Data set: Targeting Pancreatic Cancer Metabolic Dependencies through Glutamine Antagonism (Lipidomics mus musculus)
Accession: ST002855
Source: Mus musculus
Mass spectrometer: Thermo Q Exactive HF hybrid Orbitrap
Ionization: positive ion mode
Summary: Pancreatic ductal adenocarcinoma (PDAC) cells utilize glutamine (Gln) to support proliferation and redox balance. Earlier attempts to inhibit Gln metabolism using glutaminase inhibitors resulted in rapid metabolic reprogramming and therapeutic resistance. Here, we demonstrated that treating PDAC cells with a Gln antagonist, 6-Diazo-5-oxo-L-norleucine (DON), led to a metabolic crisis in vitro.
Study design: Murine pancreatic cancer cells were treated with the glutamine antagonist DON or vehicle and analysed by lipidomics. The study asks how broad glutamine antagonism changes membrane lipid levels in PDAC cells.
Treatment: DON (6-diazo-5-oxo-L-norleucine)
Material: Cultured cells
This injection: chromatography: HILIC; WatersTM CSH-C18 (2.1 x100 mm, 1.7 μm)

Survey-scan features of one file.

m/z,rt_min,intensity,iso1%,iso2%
365.193,1.38,1.1e5,-,-
381.167,1.38,6.9e4,-,-
389.251,1.38,1.9e4,-,-
451.131,1.38,1.7e4,-,-
464.213,1.38,1.4e4,-,-
485.359,1.40,7.8e4,30,-
362.305,1.40,3.1e4,-,-
468.390,1.40,2.4e4,28,-
367.269,1.42,2.9e4,-,-
374.037,1.42,2.7e4,-,-
384.295,1.42,2.2e4,-,-
364.191,1.42,2.1e4,-,-
354.249,1.42,1.3e4,-,-
406.201,1.45,5.3e4,34,-
501.086,1.45,3.7e4,29,29
463.130,1.45,2.4e4,-,-
432.103,1.45,2.3e4,30,-
485.113,1.45,2.2e4,-,-
445.120,1.45,1.6e4,-,-
398.259,1.47,7.7e4,27,-
442.338,1.47,3.4e4,25,-
424.363,1.47,2.5e4,-,-
394.147,1.47,1.6e4,34,-
425.136,1.49,1.3e5,24,-
387.180,1.49,1.2e5,22,-
445.234,1.49,9.6e4,25,-
500.379,1.49,3.4e4,24,-
350.333,1.49,2.3e4,-,-
534.328,1.49,1.4e4,-,-
404.207,1.49,1.3e4,-,-
356.076,1.51,2.7e4,-,-
356.291,1.51,2.0e4,-,-
409.162,1.53,7.7e4,24,-
434.313,1.53,3.0e4,-,-
558.421,1.53,2.7e4,29,-
352.055,1.53,2.6e4,-,-
558.385,1.53,1.7e4,-,-
370.052,1.53,1.2e4,-,-
449.349,1.56,2.8e4,20,-
390.337,1.56,2.4e4,22,-
473.265,1.56,2.0e4,-,-
463.081,1.56,1.4e4,-,-
400.040,1.56,1.4e4,-,-
399.278,1.58,1.9e4,-,-
399.228,1.58,1.7e4,-,-
514.359,1.58,1.6e4,-,-
624.237,1.58,1.4e4,-,-
350.987,1.58,1.3e4,-,-
485.063,1.58,1.3e4,-,-
359.212,1.60,3.8e4,26,-
616.463,1.60,2.0e4,32,-
428.109,1.60,1.4e4,-,-
599.391,1.62,4.6e4,41,-
378.058,1.62,2.3e4,-,-
422.178,1.62,1.5e4,-,-
466.322,1.64,2.6e4,32,-
384.772,1.64,2.4e4,-,-
385.987,1.64,1.8e4,-,-
352.321,1.66,3.6e4,21,-
520.312,1.66,2.0e4,32,-
362.160,1.66,1.8e4,-,-
491.260,1.69,1.2e5,25,5
387.193,1.69,1.6e4,-,-
674.505,1.69,1.4e4,42,-
477.106,1.69,1.4e4,-,-
477.096,1.71,5.5e4,19,-
442.125,1.71,4.8e4,16,-
439.150,1.71,4.4e4,20,-
415.106,1.71,3.4e4,20,31
499.078,1.71,3.3e4,-,-
373.121,1.71,3.3e4,17,-
464.358,1.71,2.8e4,-,-
691.305,1.71,2.4e4,40,-
398.174,1.71,2.0e4,-,-
521.154,1.71,1.5e4,-,-
397.140,1.71,1.4e4,-,-
540.213,1.71,1.3e4,-,-
685.204,1.71,1.2e4,-,-
570.458,1.73,2.3e4,33,-
500.083,1.73,1.9e4,-,-
385.274,1.73,1.8e4,-,-
361.274,1.73,1.5e4,-,-
614.484,1.73,1.5e4,-,-
388.238,1.73,1.3e4,-,-
621.304,1.75,1.6e4,-,-
526.432,1.80,2.9e4,28,-
493.348,1.82,5.0e4,28,-
457.277,1.84,3.8e4,26,-
482.405,1.86,3.2e4,30,-
411.155,1.86,2.0e4,-,-
419.275,1.86,1.8e4,-,-
461.285,1.86,1.4e4,-,-
384.243,1.88,9.3e4,26,-
456.140,1.88,6.3e4,21,-
719.337,1.88,3.8e4,41,-
513.094,1.88,3.7e4,-,-
387.137,1.88,3.3e4,22,-
412.189,1.88,2.8e4,21,-
697.354,1.88,2.1e4,43,-
593.943,1.88,1.4e4,-,-
554.906,1.88,1.4e4,-,-
491.112,1.90,6.7e4,22,11
453.166,1.90,4.6e4,30,-
429.122,1.90,4.4e4,18,33
514.099,1.90,2.3e4,-,-
535.169,1.90,1.7e4,-,-
491.122,1.90,1.6e4,25,-
435.368,1.90,1.6e4,-,-
461.358,1.93,1.5e5,26,-
425.287,1.93,1.1e5,23,-
403.305,1.93,7.0e4,23,-
438.379,1.93,3.7e4,22,-
375.243,1.93,2.3e4,28,-
446.317,1.93,1.7e4,33,-
433.296,1.93,1.4e4,-,-
482.317,1.95,2.6e4,32,-
504.324,1.95,1.9e4,35,58
468.301,1.95,1.5e4,-,-
633.396,1.95,1.5e4,50,-
429.290,1.97,3.1e4,33,44
388.282,1.97,2.9e4,23,-
623.320,1.97,1.7e4,-,-
355.217,1.99,1.5e5,29,3
363.289,1.99,2.3e4,-,-
378.241,1.99,1.6e4,32,-
645.302,1.99,1.3e4,37,-
933.785,2.01,1.6e4,-,-
934.788,2.01,1.6e4,-,-
394.353,2.01,1.3e4,-,-
711.640,2.04,1.4e5,47,-
430.286,2.04,4.3e4,31,-
767.576,2.04,2.7e4,61,21
621.302,2.06,4.4e4,33,-
599.320,2.06,4.4e4,28,-
691.625,2.06,3.2e4,51,-
643.284,2.06,2.4e4,39,-
468.309,2.08,8.6e4,23,-
947.800,2.08,6.9e4,71,24
524.299,2.08,3.6e4,30,-
528.114,2.08,1.8e4,-,-
426.205,2.08,1.5e4,-,-
470.156,2.10,4.5e4,28,-
505.128,2.10,4.0e4,25,8
467.181,2.10,3.2e4,27,-
443.137,2.10,2.7e4,-,-
527.110,2.10,2.6e4,-,-
401.152,2.10,1.8e4,-,-
555.293,2.10,1.6e4,-,-
363.196,2.10,1.3e4,-,-
399.251,2.12,2.7e4,-,-
384.253,2.16,5.2e4,25,-
581.309,2.16,4.4e4,30,-
544.340,2.16,2.2e4,29,-
511.303,2.16,1.5e4,34,-
528.411,2.16,1.3e4,-,-
359.212,2.16,1.2e4,-,-
494.324,2.19,1.5e5,27,5
405.290,2.19,1.4e5,29,3
533.285,2.19,2.1e4,33,-
555.267,2.19,1.5e4,-,-
491.260,2.21,8.3e4,25,5
411.094,2.21,2.9e4,-,-
516.307,2.21,2.0e4,28,-
702.500,2.21,1.6e4,-,-
658.474,2.23,3.5e4,33,-
359.988,2.25,2.5e4,-,-
358.980,2.25,2.3e4,-,-
452.277,2.25,1.6e4,-,-
358.310,2.25,1.4e4,33,-
502.293,2.25,1.3e4,-,-
614.448,2.27,5.0e4,37,-
489.228,2.27,1.6e4,35,-
374.342,2.27,1.3e4,-,-
570.422,2.29,6.7e4,25,5
376.357,2.29,5.0e4,28,-
520.341,2.32,2.8e4,-,-
461.358,2.32,2.6e4,-,-
526.395,2.34,5.4e4,25,-
678.479,2.34,1.3e4,35,-
454.329,2.36,6.0e4,21,-
402.238,2.36,2.4e4,-,-
482.324,2.36,2.3e4,21,-
419.275,2.36,1.7e4,-,-
540.447,2.36,1.4e4,-,-
634.453,2.36,1.3e4,39,-
380.331,2.38,6.4e4,29,-
482.369,2.38,3.0e4,38,-
546.356,2.38,1.7e4,40,-
380.256,2.40,9.9e4,22,-
590.427,2.40,1.4e4,-,-
555.890,2.43,9.3e4,19,4
597.937,2.43,8.4e4,18,5
578.906,2.43,6.0e4,-,-
535.884,2.43,4.0e4,14,-
554.906,2.43,2.1e4,-,-
425.287,2.43,2.0e4,-,-
585.340,2.43,1.8e4,32,-
424.220,2.43,1.6e4,-,-
355.303,2.45,8.4e4,24,-
537.916,2.45,2.3e4,22,-
